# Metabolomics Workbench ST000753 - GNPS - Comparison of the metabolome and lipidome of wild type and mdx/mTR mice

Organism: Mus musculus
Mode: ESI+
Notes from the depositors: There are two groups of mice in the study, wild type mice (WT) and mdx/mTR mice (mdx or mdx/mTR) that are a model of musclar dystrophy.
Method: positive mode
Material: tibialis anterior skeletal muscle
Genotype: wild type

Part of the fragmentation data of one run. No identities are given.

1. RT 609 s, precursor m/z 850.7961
moz = [548.4790, 549.4830, 550.4902, 551.4908, 552.4988, 553.5016, 554.5181, 555.5114, 573.4817, 574.4936, 575.4949, 576.4974, 577.5056, 578.5168, 579.5198, 602.5224, 603.5239, 604.5382, 605.5331, 799.6426, 815.6683, 815.7119, 832.7565, 833.7416, 847.7468];
intensity = [6, 15, 37, 46, 43, 30, 8, 4, 4, 19, 52, 100, 95, 52, 39, 5, 9, 10, 9, 3, 5, 6, 3, 27, 4];

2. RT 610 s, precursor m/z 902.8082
moz = [600.5062, 601.5095, 602.5158, 603.5187, 604.5285, 605.5297, 867.7662, 885.7710, 899.8732];
intensity = [15, 44, 78, 100, 90, 52, 5, 77, 6];

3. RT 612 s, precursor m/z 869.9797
moz = [313.2742, 524.4870, 573.4865, 574.5060, 575.4893, 597.5027, 599.5314, 782.5649, 809.8267, 851.8223, 851.8738, 853.7265, 855.7731];
intensity = [32, 27, 43, 57, 43, 58, 15, 100, 68, 52, 35, 52, 52];

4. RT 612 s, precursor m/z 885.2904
moz = [201.1650, 269.2234, 299.2509, 313.2676, 313.2803, 325.2650, 327.2892, 537.4873, 551.5085, 552.5085, 562.4821, 563.5092, 564.4864, 564.5062, 575.5039, 576.5004, 577.5301, 580.8309, 581.8413, 585.4954, 599.4980, 602.4985, 611.5029, 611.8801, 612.5141, 612.8657, 613.8999, 614.5087, 625.5120, 626.5263, 867.7244, 867.7737, 868.7347, 868.7781, 882.9453, 885.2891];
intensity = [3, 3, 4, 8, 3, 4, 3, 10, 17, 15, 3, 29, 11, 14, 5, 8, 6, 27, 18, 4, 12, 7, 24, 5, 14, 11, 11, 3, 8, 10, 11, 8, 20, 3, 3, 100];

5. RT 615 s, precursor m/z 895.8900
moz = [88.1127, 89.1174, 311.2375, 313.2724, 549.4896, 550.4863, 551.5015, 591.8292, 593.8425, 594.8427, 598.4879, 623.5015, 807.5637, 808.5840, 827.7048, 827.7382, 830.6597, 830.6853, 879.7346];
intensity = [24, 7, 8, 7, 7, 10, 100, 6, 7, 5, 9, 53, 5, 26, 15, 6, 5, 8, 17];

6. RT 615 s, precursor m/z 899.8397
moz = [261.2212, 262.2247, 263.2372, 264.2406, 265.2522, 337.2731, 339.2898, 340.2921, 549.4876, 550.4904, 551.5012, 552.5062, 574.4920, 575.5042, 576.5070, 577.5187, 578.5222, 597.4873, 598.4915, 599.5027, 600.5059, 601.5179, 602.5208, 603.5357, 604.5369, 625.5187, 626.5228, 627.5323, 628.5383, 864.7547, 881.7593, 882.7625, 896.9177];
intensity = [5, 2, 5, 2, 3, 3, 5, 3, 3, 4, 2, 4, 2, 10, 18, 5, 8, 5, 10, 61, 87, 69, 93, 22, 40, 11, 23, 3, 7, 15, 2, 100, 7];

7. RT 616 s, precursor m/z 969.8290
moz = [88.1125, 89.0707, 89.1155, 903.7519];
intensity = [100, 7, 12, 9];

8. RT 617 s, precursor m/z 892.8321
moz = [88.1132, 576.5133, 578.5197, 612.5025, 624.5091, 827.6655, 857.7095, 875.7751, 892.8252];
intensity = [27, 1, 1, 1, 1, 1, 1, 1, 100];

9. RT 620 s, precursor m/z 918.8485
moz = [88.1137, 612.8839, 613.8913, 614.8964, 615.8964, 918.8461];
intensity = [38, 6, 82, 32, 2, 100];

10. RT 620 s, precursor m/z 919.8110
moz = [88.1135, 89.1167, 612.8852, 613.8926, 614.8970, 615.8990];
intensity = [51, 6, 3, 48, 100, 18];

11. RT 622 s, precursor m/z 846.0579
moz = [184.0855, 547.4745, 548.4627, 551.5037, 574.4909, 575.4830, 575.5236, 795.7961, 827.8599, 828.6978];
intensity = [38, 65, 70, 22, 56, 100, 15, 44, 9, 27];

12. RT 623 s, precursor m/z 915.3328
moz = [609.8668, 610.8726, 611.8794, 612.8851, 613.8915, 614.8956, 912.4127, 915.3327];
intensity = [9, 67, 68, 51, 24, 4, 2, 100];

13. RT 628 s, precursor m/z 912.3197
moz = [203.1799, 269.2282, 287.2358, 339.2882, 565.5214, 579.5424, 591.5342, 597.4936, 599.5167, 603.5396, 606.8511, 607.8558, 608.8575, 609.8671, 610.8701, 611.4994, 611.8797, 612.8852, 613.5220, 613.8914, 615.5284, 625.5133, 625.5344, 639.5299, 639.5588, 829.7137, 830.7262, 894.8848, 895.7751, 909.4177, 909.8742, 912.3141];
intensity = [1, 1, 1, 1, 2, 1, 11, 1, 1, 1, 2, 15, 17, 17, 11, 2, 8, 5, 3, 2, 1, 2, 1, 2, 1, 1, 4, 1, 4, 1, 1, 100];

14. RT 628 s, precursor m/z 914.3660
moz = [263.2373, 587.5021, 589.5204, 591.5344, 592.5380, 599.5018, 601.5198, 603.5334, 608.8588, 609.8655, 610.8730, 611.8784, 612.8862, 613.8903, 615.5336, 617.5494, 627.5314, 629.5465, 829.7234, 856.7542, 879.7802, 897.7924, 911.8781];
intensity = [3, 4, 6, 3, 2, 6, 87, 5, 6, 73, 74, 59, 35, 13, 100, 85, 4, 8, 7, 3, 3, 27, 2];

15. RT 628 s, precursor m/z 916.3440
moz = [601.5158, 602.5193, 603.5264, 610.8716, 611.8781, 612.8839, 613.8887, 614.8945, 615.5338, 616.5344, 617.5428, 618.5524, 619.5554, 898.7997, 899.7967, 916.3408];
intensity = [3, 7, 5, 3, 38, 35, 13, 2, 2, 8, 8, 7, 4, 1, 3, 100];

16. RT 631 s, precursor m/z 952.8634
moz = [265.2555, 297.2576, 315.2695, 339.2886, 575.5078, 577.5176, 601.5232, 603.5355, 605.5502, 606.5567, 607.5594, 625.5211, 627.5310, 629.5522, 631.5689, 651.5344, 653.5507, 655.5677, 679.5625, 917.7980, 935.8061, 949.7994];
intensity = [2, 3, 7, 6, 3, 6, 5, 71, 16, 7, 8, 7, 3, 5, 3, 16, 100, 13, 11, 7, 72, 2];

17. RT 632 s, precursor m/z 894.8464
moz = [59.0630, 88.1129, 549.5175, 551.4967, 552.5103, 577.5205, 578.5181, 623.4995, 624.4961, 807.5787, 807.5989, 829.6553, 829.6863, 834.7544, 847.6667, 859.7008, 859.7328, 859.8012, 877.7122, 894.8399];
intensity = [1, 12, 1, 2, 2, 2, 5, 1, 1, 1, 1, 1, 1, 2, 1, 1, 1, 1, 1, 100];

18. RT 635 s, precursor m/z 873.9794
moz = [184.0752, 264.2463, 550.4720, 551.5156, 552.5079, 573.4818, 574.4934, 575.5013, 576.5083, 577.5203, 578.5203, 582.8439, 591.5457, 599.4788, 599.5030, 600.5036, 601.5191, 602.5208, 617.5359, 813.8068, 841.9080, 855.8587, 856.7045, 856.7460];
intensity = [11, 6, 8, 4, 7, 23, 53, 80, 100, 29, 11, 4, 5, 9, 23, 43, 30, 53, 7, 4, 4, 8, 8, 33];

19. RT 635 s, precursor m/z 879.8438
moz = [575.5049, 576.5068, 577.5142, 578.5216, 579.5264, 580.5300, 581.5408, 582.5438, 603.5369, 604.5388, 605.5422, 606.5452, 607.5563, 608.5569, 862.7872, 876.9919];
intensity = [2, 11, 33, 69, 100, 83, 15, 12, 8, 35, 71, 66, 4, 4, 9, 2];

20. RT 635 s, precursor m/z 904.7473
moz = [265.2522, 266.2563, 339.2895, 340.2924, 575.5040, 576.5082, 577.5127, 578.5215, 579.5256, 601.5195, 602.5223, 603.5308, 604.5367, 605.5403, 606.5541, 607.5554, 629.5513, 630.5531, 631.5577, 633.5737, 869.7872, 887.7991, 901.9366];
intensity = [4, 3, 2, 3, 3, 7, 8, 4, 4, 12, 35, 67, 100, 98, 33, 34, 2, 9, 12, 2, 4, 31, 5];

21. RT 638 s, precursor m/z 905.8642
moz = [575.4995, 576.5057, 577.5098, 578.5198, 579.5238, 601.5177, 602.5231, 603.5283, 604.5354, 605.5423, 606.5461, 607.5578, 608.5609, 630.5532, 631.5543, 632.5664, 870.7947, 888.8030, 902.9372];
intensity = [2, 5, 4, 4, 2, 4, 21, 49, 81, 100, 95, 34, 28, 3, 7, 8, 3, 19, 4];

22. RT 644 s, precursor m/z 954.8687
moz = [315.2664, 339.2901, 341.3063, 577.5200, 579.5326, 603.5385, 605.5508, 607.5645, 625.5192, 627.5323, 631.5648, 633.5820, 653.5519, 655.5657, 657.5836, 681.5848, 919.8271, 937.8228];
intensity = [10, 4, 7, 6, 4, 9, 89, 11, 5, 14, 19, 12, 89, 70, 12, 16, 8, 100];

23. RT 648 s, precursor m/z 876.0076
moz = [263.2367, 575.5026, 576.5082, 577.5209, 578.5218, 601.5167, 602.5198, 603.5308, 604.5311, 690.6426, 840.7474, 858.7617];
intensity = [3, 43, 100, 34, 49, 26, 72, 15, 20, 3, 3, 16];

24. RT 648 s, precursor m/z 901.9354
moz = [599.5041, 600.5122, 601.5179, 602.5204, 603.5275, 604.5402, 605.5493, 628.5399, 866.7505, 883.9047, 884.7432, 884.7817, 898.9376, 901.9380];
intensity = [5, 6, 44, 100, 23, 48, 3, 7, 3, 3, 4, 17, 2, 5];

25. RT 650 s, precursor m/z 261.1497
moz = [98.9756, 117.0759, 158.9900, 200.0563];
intensity = [100, 9, 17, 12];

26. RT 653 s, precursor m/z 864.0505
moz = [563.5385, 564.5425, 566.5555, 577.5187, 578.5203, 589.5547, 590.5579, 592.5722, 604.5407, 846.8007];
intensity = [38, 75, 3, 9, 21, 42, 100, 3, 4, 27];

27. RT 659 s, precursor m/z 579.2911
moz = [301.1412, 579.2928];
intensity = [100, 19];

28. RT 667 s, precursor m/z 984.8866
moz = [261.2234, 599.5021, 601.5206, 685.6130, 687.6246, 689.6410, 899.8049, 967.8732, 984.8956];
intensity = [1, 11, 3, 5, 23, 2, 3, 8, 100];

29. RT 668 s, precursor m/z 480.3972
moz = [88.1124, 89.1162, 90.1204, 102.1253, 167.9925, 207.0306, 223.0648, 263.2348, 339.2906, 344.9402, 414.2652, 439.1512, 445.3687, 462.2188, 462.2465, 463.3720, 463.4031, 480.3980];
intensity = [61, 26, 3, 2, 14, 1, 2, 2, 4, 2, 2, 2, 3, 1, 8, 3, 2, 100];

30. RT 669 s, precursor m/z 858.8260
moz = [370.3531, 517.4897, 517.5135, 533.5382, 559.5438, 561.4896, 561.5608, 563.5804, 571.5442, 573.5640, 585.5612, 587.5772, 601.5918, 602.5074, 615.6221, 653.5314, 673.5030, 673.5314, 675.5236, 738.6020, 763.5168, 793.5460, 798.5648, 798.6163, 798.6603, 799.5024, 799.5460, 823.6082, 823.7975, 826.8475, 840.8306, 840.8833, 841.7989, 841.8505, 841.8835, 856.0622];
intensity = [6, 11, 10, 8, 43, 5, 75, 6, 6, 13, 12, 100, 7, 8, 6, 6, 9, 7, 8, 5, 19, 9, 7, 6, 6, 8, 11, 8, 7, 6, 6, 11, 21, 8, 7, 7];

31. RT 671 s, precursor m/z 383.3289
moz = [301.1395, 383.3321];
intensity = [100, 76];

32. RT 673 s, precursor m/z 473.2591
moz = [59.0625, 88.1122, 279.1597, 357.1436, 378.9054, 378.9219, 386.3244, 413.2662, 414.2544, 414.2946, 438.9371, 456.3434, 473.2649];
intensity = [21, 7, 4, 2, 2, 2, 4, 38, 7, 3, 6, 4, 100];

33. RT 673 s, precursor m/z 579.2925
moz = [301.1414, 579.2910];
intensity = [100, 22];

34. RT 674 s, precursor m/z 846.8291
moz = [503.4850, 505.4970, 517.5014, 519.5146, 531.5091, 533.5299, 547.4698, 547.5463, 549.4827, 549.5584, 561.5579, 573.4861, 573.5523, 575.5045, 575.5762, 587.5884, 589.5926, 601.5175, 603.5939, 603.6192, 661.6165, 829.7052, 829.7426, 829.8099, 829.8616, 846.8247];
intensity = [6, 2, 7, 6, 2, 3, 5, 1, 8, 3, 3, 11, 4, 13, 51, 2, 10, 3, 1, 2, 2, 1, 1, 3, 3, 100];

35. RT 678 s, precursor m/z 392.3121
moz = [71.0868, 113.1324, 149.0225, 150.0258, 167.0329, 168.0363, 262.1519, 279.1584, 280.1627];
intensity = [3, 3, 100, 49, 14, 7, 3, 5, 9];

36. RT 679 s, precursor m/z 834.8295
moz = [184.0723, 491.4810, 493.4955, 505.4984, 507.5133, 519.5125, 533.5297, 535.5419, 547.5417, 549.5620, 561.5594, 563.5745, 575.5768, 577.5933, 589.5913, 591.6129, 603.6080, 817.8043, 834.8274];
intensity = [8, 4, 1, 8, 3, 9, 3, 6, 3, 2, 15, 40, 15, 8, 8, 2, 1, 5, 100];

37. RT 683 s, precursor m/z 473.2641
moz = [59.0620, 88.1130, 195.0306, 295.1872, 301.1411, 355.2314, 357.1490, 371.1706, 413.0352, 413.1339, 413.2028, 413.2724, 414.2621, 415.1057, 415.2835, 428.9608, 456.3485];
intensity = [45, 17, 4, 3, 19, 2, 11, 2, 6, 5, 5, 100, 17, 4, 15, 5, 5];

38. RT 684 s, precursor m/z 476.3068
moz = [59.0622, 83.0829, 86.0716, 86.0964, 88.1134, 89.0615, 102.1290, 129.0537, 133.0852, 163.1081, 167.9895, 177.1070, 177.1183, 221.0829, 221.1333, 309.1924, 309.2793, 313.2735, 339.1740, 416.1496, 417.2436, 441.3529, 441.3766, 459.2871, 459.3686, 459.3928];
intensity = [3, 3, 14, 3, 21, 3, 9, 5, 16, 4, 7, 2, 12, 3, 3, 6, 6, 8, 3, 3, 4, 4, 4, 100, 4, 4];

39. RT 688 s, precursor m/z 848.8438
moz = [505.4944, 519.5150, 533.5291, 549.4870, 549.5573, 551.5029, 561.5562, 563.5727, 575.5016, 575.5760, 577.5181, 577.5902, 589.5921, 591.6060, 603.6104, 605.6266, 831.8259, 848.8414];
intensity = [6, 8, 14, 6, 2, 5, 3, 3, 14, 6, 5, 66, 7, 7, 1, 2, 3, 100];

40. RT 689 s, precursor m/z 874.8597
moz = [519.5112, 531.5123, 533.5269, 545.5362, 547.5463, 575.4996, 575.5754, 577.5186, 577.5915, 587.5777, 589.5916, 601.5182, 603.5320, 603.6074, 617.6244, 689.6355, 857.7556, 857.8292, 874.8538];
intensity = [2, 3, 15, 1, 4, 14, 7, 8, 1, 1, 8, 9, 3, 54, 2, 2, 1, 5, 100];
